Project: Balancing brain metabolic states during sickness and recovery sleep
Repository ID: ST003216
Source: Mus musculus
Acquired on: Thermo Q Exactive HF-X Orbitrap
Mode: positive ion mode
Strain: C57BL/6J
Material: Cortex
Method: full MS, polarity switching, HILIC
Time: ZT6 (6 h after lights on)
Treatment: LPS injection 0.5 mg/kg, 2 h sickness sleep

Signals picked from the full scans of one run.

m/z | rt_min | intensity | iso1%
122.0710 | 23.05 | 8.4e5 | -
165.0768 | 23.05 | 8.1e5 | -
151.0976 | 23.05 | 8.1e5 | -
152.0816 | 23.05 | 6.9e5 | -
84.0555 | 23.05 | 6.6e5 | -
136.0867 | 23.05 | 6.2e5 | -
126.0660 | 23.05 | 6.1e5 | -
149.0819 | 23.05 | 5.2e5 | -
138.0659 | 23.05 | 4.8e5 | -
163.0975 | 23.05 | 4.8e5 | -
167.0924 | 23.05 | 4.7e5 | -
156.0765 | 23.05 | 4.4e5 | -
154.0972 | 23.05 | 4.4e5 | -
155.0924 | 23.05 | 4.2e5 | -
125.0819 | 23.05 | 4.0e5 | -
176.0923 | 23.05 | 4.0e5 | -
141.0768 | 23.05 | 3.8e5 | -
191.0923 | 23.05 | 3.7e5 | -
209.1029 | 23.05 | 3.5e5 | -
142.0609 | 23.05 | 3.2e5 | -
128.0816 | 23.05 | 3.2e5 | -
153.0768 | 23.05 | 3.0e5 | -
148.0866 | 23.05 | 2.7e5 | -
217.1066 | 23.09 | 2.5e6 | -
111.0802 | 23.13 | 2.8e5 | -
194.0842 | 23.17 | 2.7e6 | -
85.0758 | 23.17 | 1.8e6 | -
112.0867 | 23.19 | 1.1e6 | -
97.0758 | 23.19 | 6.1e5 | -
111.0914 | 23.19 | 5.3e5 | -
87.0915 | 23.19 | 3.4e5 | -
109.0758 | 23.19 | 3.4e5 | -
85.0758 | 23.24 | 2.3e6 | -
103.0863 | 23.24 | 7.5e5 | -
126.1023 | 23.24 | 5.8e5 | -
119.0812 | 23.24 | 3.9e5 | -
76.0391 | 23.24 | 2.8e5 | -
114.0660 | 23.26 | 5.3e6 | -
239.1384 | 23.28 | 5.0e6 | -
194.0841 | 23.45 | 2.9e6 | -
124.0965 | 23.49 | 1.5e6 | 6
104.0703 | 23.53 | 3.9e6 | -
239.1383 | 23.68 | 4.8e6 | -
114.0660 | 23.68 | 4.5e6 | -
194.0841 | 23.68 | 3.0e6 | -
130.1588 | 23.72 | 2.1e6 | -
118.0860 | 23.72 | 1.9e6 | -
101.0344 | 23.72 | 2.8e5 | -
104.0703 | 23.76 | 4.1e6 | -
85.0758 | 23.78 | 2.0e6 | -
98.0711 | 23.78 | 1.2e6 | -
112.0867 | 23.78 | 1.1e6 | -
110.0710 | 23.78 | 7.6e5 | -
103.0864 | 23.78 | 6.7e5 | -
97.0758 | 23.78 | 4.7e5 | -
122.0710 | 23.78 | 4.5e5 | -
111.0914 | 23.78 | 3.6e5 | -
171.1124 | 23.80 | 4.6e6 | -
217.1065 | 23.80 | 2.7e6 | -
118.0859 | 23.80 | 2.4e6 | -
239.1384 | 23.93 | 4.8e6 | -
194.0841 | 23.97 | 3.2e6 | -
114.0660 | 24.01 | 4.8e6 | -
85.0759 | 24.03 | 9.3e5 | -
104.0704 | 24.08 | 4.5e6 | -
130.1588 | 24.08 | 2.4e6 | -
194.0842 | 24.10 | 3.3e6 | -
98.0711 | 24.10 | 2.3e6 | -
112.0868 | 24.10 | 1.3e6 | -
140.0816 | 24.10 | 1.1e6 | -
110.0711 | 24.10 | 9.7e5 | -
137.0820 | 24.10 | 8.2e5 | -
122.0711 | 24.10 | 7.2e5 | -
126.0660 | 24.10 | 5.4e5 | -
152.0817 | 24.10 | 5.0e5 | -
97.0759 | 24.10 | 5.0e5 | -
138.0660 | 24.10 | 4.7e5 | -
136.0867 | 24.10 | 4.4e5 | -
165.0769 | 24.10 | 4.2e5 | -
156.0766 | 24.10 | 4.1e5 | -
125.0820 | 24.10 | 4.1e5 | -
163.0975 | 24.10 | 3.4e5 | -
209.1030 | 24.10 | 3.2e5 | -
154.0972 | 24.10 | 3.1e5 | -
128.0817 | 24.10 | 2.9e5 | -
167.0925 | 24.10 | 2.8e5 | -
118.0860 | 24.16 | 3.0e6 | -
104.0703 | 24.23 | 4.7e6 | -
171.1124 | 24.23 | 4.7e6 | -
118.0860 | 24.23 | 3.6e6 | -
130.1588 | 24.23 | 2.7e6 | -
132.1016 | 24.23 | 1.5e6 | -
98.0711 | 24.25 | 2.6e6 | -
73.0759 | 24.25 | 1.3e6 | -
112.0867 | 24.25 | 1.0e6 | -
140.0816 | 24.25 | 1.0e6 | -
84.0555 | 24.25 | 7.8e5 | -
137.0819 | 24.25 | 6.4e5 | -
102.0660 | 24.25 | 6.2e5 | -
117.0656 | 24.25 | 4.3e5 | -
